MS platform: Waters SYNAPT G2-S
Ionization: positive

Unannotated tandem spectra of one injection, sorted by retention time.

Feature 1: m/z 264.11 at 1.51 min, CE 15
72.057	34
84.058	27
85.041	29
96.057	35
108.058	24
110.073	46
114.068	65
132.077	87
137.084	27
138.067	41
138.091	30
144.078	44
150.068	21
167.092	56
174.087	36
185.104	38
186.087	22
210.086	77
228.095	82
245.121	29
246.105	100
264.112	27

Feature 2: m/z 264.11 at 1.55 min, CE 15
69.047	19
84.057	18
85.042	18
96.057	33
108.058	19
110.073	31
114.068	72
115.051	20
132.078	95
137.083	18
138.068	26
138.090	23
144.078	52
150.066	22
156.077	34
167.093	47
174.088	36
185.103	19
210.085	53
228.095	100
246.105	92
264.114	27

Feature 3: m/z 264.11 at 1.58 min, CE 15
72.057	29
84.057	38
85.040	32
96.058	39
97.041	26
108.058	34
110.072	26
114.068	100
122.072	24
126.066	28
132.078	84
137.083	28
138.091	29
144.078	46
156.077	40
167.093	72
174.087	46
207.083	23
210.087	78
228.094	57
246.105	92
247.106	27

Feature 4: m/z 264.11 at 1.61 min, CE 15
87.058	13
96.057	21
97.041	18
99.056	13
110.073	20
114.068	42
126.068	24
132.078	100
137.083	14
138.067	22
144.078	30
150.066	15
156.076	22
167.093	37
168.079	17
174.087	28
185.103	16
186.085	14
210.086	43
228.095	70
246.104	62
264.113	43

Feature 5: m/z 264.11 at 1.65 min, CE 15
72.057	29
81.047	20
84.057	20
85.041	18
96.058	36
108.057	28
110.073	41
114.068	41
120.058	18
132.078	100
138.067	19
144.078	41
146.073	24
156.077	32
167.092	42
168.077	19
174.088	43
185.103	21
207.086	18
210.086	42
228.094	71
246.105	82

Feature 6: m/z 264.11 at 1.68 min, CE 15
80.062	23
81.047	23
83.023	100
84.058	28
96.057	22
110.072	28
114.067	54
122.072	22
126.067	26
132.078	64
134.093	38
138.093	22
144.078	30
146.071	22
147.065	84
167.092	26
174.088	29
207.084	81
210.082	30
210.087	31
228.097	56
246.104	77

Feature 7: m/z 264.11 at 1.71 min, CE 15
83.023	89
98.073	14
109.090	9
114.068	12
132.078	41
133.086	11
134.094	47
138.068	10
144.078	15
147.065	69
156.077	9
161.084	13
165.074	7
167.092	9
174.087	13
175.098	10
205.106	12
207.084	100
220.115	7
228.096	13
238.126	21
246.105	21

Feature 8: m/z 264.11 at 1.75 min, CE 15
72.056	9
83.023	99
84.056	9
109.088	8
110.073	10
114.068	22
122.072	9
123.067	7
132.078	37
134.094	11
138.067	8
138.091	8
144.079	12
147.064	50
167.094	15
174.088	11
185.104	9
207.084	100
210.087	19
228.096	14
238.127	18
246.107	20

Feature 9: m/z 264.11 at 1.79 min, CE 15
72.057	33
83.023	23
84.057	32
85.042	20
97.041	24
110.073	38
114.067	35
132.078	100
134.083	45
137.085	23
138.067	40
144.079	48
147.066	21
167.093	29
174.088	27
176.090	26
186.088	20
207.083	33
210.086	34
228.095	40
246.104	44
250.125	28

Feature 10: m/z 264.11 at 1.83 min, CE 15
72.058	27
81.045	28
84.058	27
85.042	27
96.057	30
110.072	54
114.067	45
132.078	100
134.084	36
138.090	28
144.078	48
147.066	30
156.077	45
167.093	32
174.067	32
174.087	36
176.092	32
207.083	26
210.087	83
228.095	41
246.100	36
246.106	90

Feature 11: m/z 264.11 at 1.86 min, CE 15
81.046	30
96.059	33
108.057	34
110.072	49
114.067	100
126.069	25
132.078	96
134.083	20
144.077	40
150.067	37
160.097	20
167.093	35
174.090	27
176.093	26
186.086	27
192.078	21
207.084	22
210.087	60
219.079	21
228.095	69
246.105	75
247.959	21

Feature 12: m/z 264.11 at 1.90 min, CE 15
85.041	23
96.057	35
108.057	23
110.072	37
114.068	56
126.068	24
132.079	92
132.090	21
138.068	21
138.093	23
144.078	37
146.096	21
147.066	23
156.081	20
167.094	33
174.089	28
174.981	21
186.087	28
207.084	29
210.086	86
228.097	64
246.104	100

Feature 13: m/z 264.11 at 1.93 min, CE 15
81.046	25
85.041	27
88.090	22
108.057	16
110.074	29
114.068	49
120.055	20
124.089	22
126.067	25
132.078	51
133.021	21
144.078	48
146.073	24
150.068	28
156.079	27
167.095	50
174.086	26
210.085	51
228.094	43
228.101	17
246.106	100
249.094	23

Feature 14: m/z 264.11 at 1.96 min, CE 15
72.057	19
110.074	30
114.068	47
122.073	36
126.067	22
132.079	100
132.089	18
138.067	28
138.093	20
144.079	38
174.066	33
174.087	18
174.982	25
184.110	17
186.008	27
189.075	23
210.085	59
228.095	59
239.074	17
246.103	67
246.112	22
264.113	22

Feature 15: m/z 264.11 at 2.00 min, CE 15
69.045	28
72.056	29
83.063	23
84.060	22
85.041	22
94.079	32
108.056	21
114.068	69
132.079	85
138.088	20
156.077	40
165.081	21
167.094	27
174.067	25
174.084	20
178.058	40
185.104	26
210.086	48
228.096	53
232.119	20
246.106	100
264.114	31

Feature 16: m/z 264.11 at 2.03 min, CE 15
72.056	32
94.040	26
96.058	44
97.041	22
109.065	22
110.074	26
114.068	70
126.069	35
132.078	77
132.971	22
138.067	42
144.972	22
146.074	28
167.093	49
174.089	25
174.980	22
185.105	43
210.087	41
228.096	100
245.124	23
246.105	47
247.960	25

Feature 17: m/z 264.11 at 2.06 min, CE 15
72.057	25
84.057	21
108.096	15
114.068	69
121.054	29
124.071	16
126.070	16
132.078	100
132.090	15
138.068	19
167.094	15
168.076	16
174.084	22
174.980	21
174.984	16
186.085	16
207.082	20
208.119	20
210.087	51
228.092	38
229.947	15
246.106	83

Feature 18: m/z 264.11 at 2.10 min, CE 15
72.058	100
86.074	41
98.073	26
108.058	26
114.068	92
115.072	28
123.070	34
132.077	99
132.971	34
136.047	27
144.078	74
156.077	60
162.068	25
167.091	74
176.095	45
181.107	29
186.087	57
210.085	32
210.090	30
228.097	73
246.105	99
264.112	30

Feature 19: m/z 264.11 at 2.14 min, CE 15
81.044	29
84.055	36
98.073	38
108.056	27
110.073	38
114.068	61
128.083	26
132.078	56
134.084	28
144.079	43
146.084	39
156.075	51
164.942	37
174.983	42
178.931	25
205.040	25
205.143	38
210.088	100
228.097	47
245.123	26
246.103	71
247.959	36

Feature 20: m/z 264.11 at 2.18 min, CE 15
72.057	57
83.075	28
98.073	39
99.057	30
108.057	40
110.073	49
114.068	42
114.077	44
128.978	23
132.078	100
133.092	22
138.068	58
144.078	26
146.072	23
156.078	25
178.062	29
192.078	23
210.087	34
228.095	64
245.124	25
246.103	46
264.113	36

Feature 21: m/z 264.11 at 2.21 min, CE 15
68.061	24
72.058	50
88.088	34
96.057	50
107.073	20
114.069	43
132.079	100
132.971	27
137.085	21
138.089	23
144.081	23
150.066	34
167.094	29
174.067	47
174.086	23
178.058	71
184.110	21
186.006	21
191.092	41
210.088	21
228.096	88
246.103	98

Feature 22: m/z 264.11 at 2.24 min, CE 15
68.062	30
72.056	55
108.058	54
110.075	51
112.052	28
114.068	100
132.079	29
136.052	54
136.089	31
136.097	30
138.069	27
144.076	69
156.078	65
178.058	51
178.080	30
207.083	28
210.085	43
211.089	50
228.096	89
228.100	31
246.104	95
246.111	47

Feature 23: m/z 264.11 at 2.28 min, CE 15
72.057	65
82.078	64
83.024	43
85.043	57
88.088	47
114.070	50
115.051	43
132.076	42
132.081	70
144.077	59
156.078	51
167.093	62
168.075	45
178.058	90
187.097	53
207.085	49
210.086	92
222.110	51
228.096	93
246.101	94
246.109	93
247.960	100

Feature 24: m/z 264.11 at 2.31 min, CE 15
69.046	41
95.027	25
96.057	28
98.072	31
114.068	37
132.078	68
132.084	26
136.087	25
144.076	41
146.093	38
156.077	30
164.941	26
167.097	24
174.089	48
178.058	25
185.100	24
198.090	25
210.085	38
228.094	100
246.107	77
247.107	34
247.956	33

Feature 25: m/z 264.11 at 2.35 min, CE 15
69.048	31
80.063	33
81.046	58
94.077	36
114.069	54
132.057	44
132.077	70
144.077	66
150.068	46
156.076	48
173.970	30
174.087	41
178.058	46
185.101	42
191.090	30
207.082	33
210.084	96
226.019	29
228.096	100
232.092	33
246.103	99
247.116	32

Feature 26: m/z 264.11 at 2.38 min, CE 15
81.045	27
85.041	30
96.057	53
111.076	31
128.083	28
132.078	100
133.083	33
137.083	28
138.068	37
140.971	37
144.076	31
168.081	37
173.973	39
177.074	28
178.058	33
186.979	35
188.935	37
197.102	28
207.084	39
210.084	50
228.095	46
228.100	36

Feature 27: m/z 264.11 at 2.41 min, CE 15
55.947	25
67.065	25
69.045	28
72.058	29
108.057	27
114.067	38
122.073	28
123.068	33
131.072	24
132.079	75
132.088	24
132.972	33
134.085	24
138.068	38
144.079	24
146.073	24
174.086	37
178.060	35
228.097	38
246.098	21
246.107	100
247.961	29

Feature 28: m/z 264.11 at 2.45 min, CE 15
72.056	22
95.075	26
96.056	29
98.073	18
110.073	33
114.069	24
132.077	19
137.082	20
144.077	21
148.050	21
156.077	27
170.922	20
178.057	15
178.063	34
186.007	18
188.935	18
200.138	50
204.001	18
210.084	25
228.096	40
245.960	20
246.105	100

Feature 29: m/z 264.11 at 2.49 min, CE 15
69.057	43
72.056	63
84.058	66
98.073	77
105.056	67
110.072	59
114.067	42
132.077	60
134.082	69
137.083	92
144.059	41
146.073	36
185.104	35
205.062	36
205.107	100
210.085	82
216.980	35
219.047	48
228.094	41
245.123	35
246.106	99
250.077	36

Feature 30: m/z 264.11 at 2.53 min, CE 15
81.047	71
97.090	37
98.072	61
108.057	43
110.073	33
115.052	30
120.059	40
126.066	48
132.078	59
137.082	71
144.078	31
145.051	31
157.109	58
174.085	43
175.099	51
176.094	43
178.058	39
185.103	43
186.087	35
186.979	43
235.077	31
246.106	100

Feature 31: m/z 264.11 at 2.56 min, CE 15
96.057	23
98.073	30
110.075	25
114.067	19
114.105	19
126.068	100
132.078	52
138.089	37
146.075	34
146.082	29
156.076	43
174.999	18
178.056	21
190.083	19
196.964	20
225.031	21
227.114	21
228.097	20
229.951	21
246.104	32
247.961	30
249.000	25

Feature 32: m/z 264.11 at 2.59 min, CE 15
114.068	22
123.067	32
132.078	28
136.074	21
137.084	37
144.079	62
144.973	25
146.072	27
156.077	32
163.087	25
167.094	57
178.058	26
210.086	55
217.106	23
222.963	22
228.095	100
228.131	28
235.076	46
237.053	24
246.106	34
247.963	39
254.018	23

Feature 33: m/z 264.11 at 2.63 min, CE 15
81.046	43
87.044	33
98.992	33
106.079	39
107.074	33
108.056	37
114.071	34
123.132	35
132.080	39
136.077	33
137.086	80
167.094	100
174.079	48
174.087	67
178.059	53
207.084	58
217.108	48
219.967	41
228.092	60
231.986	35
235.078	81
247.962	41

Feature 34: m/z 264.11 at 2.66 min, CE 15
73.041	49
97.041	55
108.057	72
114.068	63
114.080	39
119.071	36
132.079	87
136.073	50
137.084	41
144.076	62
144.081	54
156.079	33
174.087	100
174.974	41
186.088	40
208.081	44
210.087	52
215.224	58
228.095	53
229.098	48
235.074	50
246.098	52

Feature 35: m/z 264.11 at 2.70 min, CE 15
69.047	34
69.057	33
72.056	30
110.073	32
115.083	32
116.999	31
125.086	34
132.077	100
140.101	60
144.080	70
150.091	31
174.115	44
189.970	34
189.994	35
206.114	43
207.086	45
208.124	31
210.085	72
210.108	39
235.073	39
246.103	41
247.960	36

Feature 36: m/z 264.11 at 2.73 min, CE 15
69.048	46
84.973	28
109.087	28
110.073	42
114.068	54
117.084	48
124.067	31
132.078	73
157.108	42
160.098	31
178.057	63
186.001	33
186.008	52
197.103	29
207.085	44
209.005	29
219.118	29
220.935	31
235.079	34
236.090	32
237.050	29
246.104	100

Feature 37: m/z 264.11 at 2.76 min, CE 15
71.063	50
84.059	100
112.052	64
114.068	87
128.082	56
132.078	67
132.979	53
136.050	46
137.082	53
140.083	54
144.076	57
146.075	93
152.964	63
158.113	76
160.991	64
164.942	48
174.065	89
198.088	46
210.084	46
228.094	70
246.098	75
246.104	55

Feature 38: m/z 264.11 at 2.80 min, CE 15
109.065	32
110.073	45
114.061	28
125.975	30
132.078	47
133.046	32
138.070	46
143.071	28
147.042	45
156.076	26
164.932	35
167.096	47
170.925	30
178.058	48
207.084	60
209.970	26
210.087	31
220.014	27
224.934	27
228.095	100
246.105	62
247.958	74

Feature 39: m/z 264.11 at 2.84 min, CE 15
72.057	26
80.063	50
84.951	20
85.040	19
110.073	21
120.022	43
126.067	33
132.081	25
132.091	36
134.086	23
141.153	21
146.071	19
149.084	26
152.076	21
176.007	19
178.057	26
210.084	30
221.137	27
222.969	25
228.095	100
246.103	54
247.961	53

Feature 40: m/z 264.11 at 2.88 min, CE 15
87.045	36
114.067	64
118.063	37
122.072	41
125.002	38
132.019	57
132.078	67
132.090	63
146.070	50
149.026	50
150.071	42
156.074	84
157.108	83
164.939	43
166.042	45
168.971	53
178.060	100
198.091	37
202.121	54
207.083	50
210.086	38
228.094	82

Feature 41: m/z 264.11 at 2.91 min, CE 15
72.056	46
84.058	29
108.058	45
114.067	54
118.064	30
132.079	62
133.023	29
135.070	39
147.064	38
152.999	31
157.110	44
167.094	68
174.087	58
174.977	34
178.054	34
178.058	100
189.019	47
189.113	28
196.004	31
210.082	27
246.105	29
247.963	38

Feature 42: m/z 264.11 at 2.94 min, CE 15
72.059	32
91.050	33
111.095	31
113.082	28
114.068	33
115.070	31
121.076	34
132.079	82
134.081	29
138.067	33
143.070	43
144.079	46
144.968	36
152.915	34
156.078	49
178.056	100
178.063	37
210.087	62
210.096	31
228.096	46
246.101	42
246.108	65

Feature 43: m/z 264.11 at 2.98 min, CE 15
68.063	26
72.055	25
84.056	55
110.073	24
114.069	85
130.030	26
132.077	64
132.090	29
139.051	26
144.079	56
156.077	31
161.123	25
164.938	25
174.068	27
174.979	32
175.091	35
177.074	25
178.058	100
178.065	29
180.077	25
185.104	30
228.096	31

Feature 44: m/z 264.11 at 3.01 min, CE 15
68.062	26
69.058	12
80.064	11
84.057	13
110.074	15
114.067	34
115.012	13
125.004	23
129.000	12
132.076	24
136.050	17
152.995	10
156.076	22
174.087	15
175.068	17
178.058	100
185.110	12
192.118	11
208.052	12
222.985	11
232.120	18
246.105	36

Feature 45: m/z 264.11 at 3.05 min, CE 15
57.948	25
114.068	52
125.004	69
132.078	48
135.069	43
136.049	33
136.054	30
143.014	24
152.999	30
165.002	25
167.100	31
178.057	100
178.062	86
186.006	49
190.105	24
210.084	47
210.090	34
220.071	26
228.097	30
246.108	36
247.962	38
249.095	24

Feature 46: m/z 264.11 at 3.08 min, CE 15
86.073	37
90.068	36
97.044	51
114.068	30
125.003	38
132.076	100
132.092	37
137.083	32
144.077	59
156.077	48
168.078	43
174.085	53
176.933	30
178.056	56
185.062	46
185.102	30
188.934	46
203.090	50
207.085	30
210.085	55
217.998	49
246.104	81

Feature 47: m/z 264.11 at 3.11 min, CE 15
72.057	71
83.050	38
86.074	39
114.066	43
114.069	93
125.004	99
132.081	70
132.089	38
133.066	42
137.080	69
144.077	47
146.072	98
152.915	38
153.000	60
158.092	40
161.025	100
164.935	40
164.941	41
167.091	42
170.922	60
186.083	44
210.087	51

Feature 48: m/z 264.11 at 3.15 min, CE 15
70.041	41
80.059	54
84.058	58
95.073	52
124.073	38
134.084	89
138.069	59
146.075	46
150.066	51
158.917	38
164.943	48
167.089	73
168.080	40
188.935	61
207.083	41
222.954	41
228.098	60
246.104	100
247.956	50
247.963	61
248.117	47
264.112	42

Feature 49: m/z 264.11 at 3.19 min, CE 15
81.045	43
83.061	44
95.076	52
96.055	50
109.066	65
110.074	98
114.066	44
132.077	56
134.070	44
136.946	48
150.066	48
151.097	43
174.979	48
186.084	44
206.097	43
207.082	53
210.085	87
211.045	48
234.110	40
237.054	45
246.104	100
247.113	56

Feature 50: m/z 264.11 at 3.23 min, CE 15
69.058	69
72.950	46
84.055	61
96.057	53
101.035	38
105.972	45
108.055	40
114.070	56
114.079	44
122.073	58
132.077	100
138.091	88
150.069	46
164.941	58
185.106	98
197.103	51
207.082	51
209.105	37
228.095	36
237.096	47
246.103	95
247.108	61

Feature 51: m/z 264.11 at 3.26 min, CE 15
72.057	54
84.972	25
95.061	29
96.057	27
110.072	26
132.076	100
133.081	44
144.079	38
146.076	40
146.093	28
167.094	43
169.930	26
170.925	32
174.976	26
188.939	25
193.939	27
207.084	65
228.094	29
238.076	26
246.106	80
247.960	65
248.169	26

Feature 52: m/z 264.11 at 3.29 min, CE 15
80.062	20
84.056	29
87.045	21
96.057	24
115.053	29
122.074	30
124.076	23
126.068	23
132.077	39
137.082	36
144.079	50
154.955	20
164.934	24
168.077	26
202.005	19
207.085	69
209.064	25
210.090	23
223.935	20
228.095	100
246.103	47
247.106	22

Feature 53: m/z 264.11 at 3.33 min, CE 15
72.057	34
83.023	21
84.057	25
122.071	18
130.062	18
132.077	17
132.081	20
138.064	36
140.083	16
144.078	42
146.072	22
167.094	32
172.935	19
174.091	50
181.109	26
192.074	25
198.090	21
205.063	16
210.085	100
228.093	19
246.105	45
264.112	27

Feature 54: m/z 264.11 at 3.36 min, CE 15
72.058	35
74.073	44
80.062	48
85.040	36
111.078	43
114.069	63
123.068	40
125.085	39
128.088	35
132.059	51
138.064	35
138.092	50
139.048	49
139.101	46
144.079	72
174.070	36
207.082	46
210.083	54
211.089	42
228.095	100
246.110	44
247.949	36

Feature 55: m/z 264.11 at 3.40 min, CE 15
72.057	34
84.058	61
85.040	40
94.078	41
98.074	26
114.068	51
116.070	27
118.078	28
126.068	40
132.090	40
139.100	53
142.066	55
164.083	36
167.093	52
172.111	27
174.090	35
188.035	27
192.078	53
232.093	34
242.947	31
246.107	100
254.020	41

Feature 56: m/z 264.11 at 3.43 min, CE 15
72.057	33
81.047	35
83.075	23
83.097	25
84.933	25
114.080	37
122.074	22
131.071	29
132.080	100
138.067	25
144.081	26
147.104	24
156.075	23
162.103	25
164.935	27
173.101	22
174.088	24
174.982	36
185.102	27
192.114	23
228.101	25
246.107	90

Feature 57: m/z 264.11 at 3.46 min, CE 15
83.025	33
83.059	35
85.083	33
94.078	31
109.065	39
118.080	34
132.077	100
132.087	32
132.972	44
133.062	45
144.078	52
168.079	38
182.020	38
185.103	50
186.007	66
210.083	47
216.105	29
228.094	42
245.113	28
246.102	53
246.124	33
254.023	38

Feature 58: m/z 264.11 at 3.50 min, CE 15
84.058	64
97.044	32
110.074	31
114.068	55
126.068	44
132.077	65
144.081	32
147.056	55
156.080	41
170.922	41
182.086	31
183.064	32
185.911	34
193.118	31
194.939	61
194.964	31
210.082	47
210.086	100
226.029	50
231.250	34
238.127	31
246.106	89

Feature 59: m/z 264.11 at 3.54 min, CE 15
72.058	36
81.046	34
85.041	45
95.072	46
108.059	40
114.069	37
125.057	33
128.083	54
132.078	100
132.969	30
134.083	35
144.076	32
150.084	29
153.170	37
156.078	63
167.090	64
174.086	51
185.102	39
186.083	33
228.094	41
246.106	62
264.113	85

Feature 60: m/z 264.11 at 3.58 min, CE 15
68.061	24
81.046	30
108.057	33
110.075	59
122.072	33
131.069	30
132.079	83
132.083	37
138.067	51
138.093	34
140.081	27
167.090	30
174.068	32
174.089	25
181.101	26
207.087	26
210.087	59
227.115	41
228.096	100
246.105	84
246.894	25
247.109	35

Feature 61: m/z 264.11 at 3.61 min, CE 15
67.948	33
72.057	20
95.063	25
110.072	20
114.069	22
132.078	100
132.985	24
138.069	30
141.083	19
144.078	42
156.078	18
162.977	19
164.941	20
167.095	29
168.097	19
174.088	36
186.086	18
192.072	21
210.085	40
228.095	58
246.105	37
247.960	52

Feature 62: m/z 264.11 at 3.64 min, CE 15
55.031	59
85.042	92
96.078	35
114.065	50
115.055	31
122.071	37
126.958	30
132.078	100
138.067	67
139.050	35
146.073	39
150.068	51
152.070	38
154.061	34
158.946	39
173.105	32
179.044	42
184.073	34
186.981	54
192.075	54
210.084	63
246.105	60

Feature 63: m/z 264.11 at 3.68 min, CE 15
69.058	51
81.047	39
83.023	54
96.059	42
97.040	50
114.068	100
124.071	54
126.069	46
132.080	49
137.084	60
138.091	49
164.080	39
168.098	71
176.985	49
187.976	42
198.087	42
210.082	99
212.863	42
224.115	46
227.114	48
228.095	77
246.104	96
